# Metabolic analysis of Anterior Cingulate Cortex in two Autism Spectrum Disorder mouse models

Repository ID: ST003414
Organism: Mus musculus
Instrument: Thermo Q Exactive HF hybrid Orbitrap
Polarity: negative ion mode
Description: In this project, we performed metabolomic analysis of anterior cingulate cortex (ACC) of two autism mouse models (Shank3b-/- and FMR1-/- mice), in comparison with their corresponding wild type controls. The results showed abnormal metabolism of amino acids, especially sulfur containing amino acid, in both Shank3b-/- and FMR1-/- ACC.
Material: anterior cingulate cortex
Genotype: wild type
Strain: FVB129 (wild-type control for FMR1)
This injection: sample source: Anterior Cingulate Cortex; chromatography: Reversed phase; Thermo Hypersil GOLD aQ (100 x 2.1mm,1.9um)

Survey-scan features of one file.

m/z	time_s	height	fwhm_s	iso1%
692.4162	913	3.2e5	12	39
616.3636	913	2.4e5	9	-
509.1896	913	2.1e5	6	-
465.2469	913	1.9e5	14	-
447.2365	913	1.8e5	14	-
1063.0292	913	1.8e5	18	110
432.1564	913	1.7e5	12	-
682.3958	913	1.4e5	5	-
650.3341	913	1.3e5	6	-
1112.4946	913	1.1e5	30	-
442.2515	913	1.1e5	11	-
278.0500	913	9.5e4	16	-
621.3624	913	9.3e4	7	-
845.6116	913	9.0e4	9	-
478.2661	913	8.3e4	9	-
421.2395	914	2.8e5	14	-
374.2399	914	2.5e5	16	-
670.4575	914	2.4e5	11	-
671.4549	914	2.2e5	12	47
376.2360	914	2.1e5	15	-
463.2522	914	2.0e5	14	-
386.1519	914	1.7e5	12	-
690.4007	914	1.5e5	11	-
458.2599	914	1.4e5	12	-
531.2615	914	1.4e5	13	-
981.5203	914	1.4e5	21	-
459.2568	914	1.3e5	13	-
341.1465	914	1.3e5	10	-
119.9247	914	1.1e5	22	-
561.3405	914	9.8e4	8	-
646.4579	914	9.4e4	6	-
714.4650	914	8.4e4	9	-
464.2506	915	2.3e5	14	-
379.2289	915	1.7e5	12	-
749.3919	915	1.1e5	7	-
921.5019	915	9.9e4	6	-
1084.5361	915	9.3e4	14	-
205.9431	915	8.5e4	7	-
165.0414	916	1.9e5	7	-
739.6595	916	1.9e5	5	-
490.2484	916	1.6e5	13	-
115.8996	916	1.5e5	11	-
437.2683	917	5.8e5	7	24
931.4996	917	3.5e5	26	-
914.5057	917	3.0e5	24	52
660.3537	917	2.8e5	9	-
357.2807	917	2.6e5	7	-
826.4899	917	2.5e5	30	-
708.6848	917	1.4e5	14	-
862.5112	917	1.3e5	25	-
808.4779	917	1.2e5	27	-
399.1705	917	1.1e5	8	-
834.5828	917	1.1e5	9	-
858.4791	917	8.6e4	10	-
630.3787	918	4.4e5	6	34
837.5446	918	2.9e5	33	-
508.3420	918	2.0e5	6	-
636.3894	918	1.8e5	6	-
870.6259	918	1.6e5	18	-
598.3752	918	1.6e5	5	-
632.3937	918	1.5e5	10	-
697.3590	918	1.5e5	5	-
208.9221	918	1.4e5	24	-
409.3706	918	1.3e5	4	-
199.8515	918	8.6e4	10	-
786.4941	918	8.1e4	5	-
771.4276	918	8.1e4	9	-
590.3479	919	3.9e5	11	38
580.3632	919	2.7e5	13	35
931.9987	919	1.8e5	21	-
342.2478	919	1.8e5	7	-
965.5263	919	1.5e5	22	-
708.4470	919	1.3e5	4	-
642.3773	919	1.1e5	9	-
173.9552	919	9.9e4	55	-
258.9707	919	8.2e4	5	-
162.9348	919	8.2e4	6	-
847.5192	919	8.0e4	18	-
164.0396	919	7.9e4	14	-
674.3692	920	3.4e5	9	43
852.5045	920	2.0e5	38	-
634.3738	920	1.8e5	15	-
594.3802	920	1.3e5	9	-
162.9314	920	1.2e5	18	-
678.3999	920	1.2e5	17	-
708.3508	920	9.5e4	9	-
982.5254	920	8.3e4	11	-
718.4323	920	7.8e4	6	-
710.5600	921	1.2e5	7	-
928.5593	921	1.2e5	21	-
252.9290	921	1.0e5	16	-
585.3675	922	3.0e5	6	-
135.8952	922	1.8e5	66	-
763.4068	922	1.1e5	5	-
804.5775	923	3.3e5	12	55
367.3588	923	2.9e5	17	38
904.5586	923	2.0e5	17	43
629.3962	923	1.8e5	6	-
399.3121	923	1.6e5	4	-
576.3684	923	1.3e5	4	-
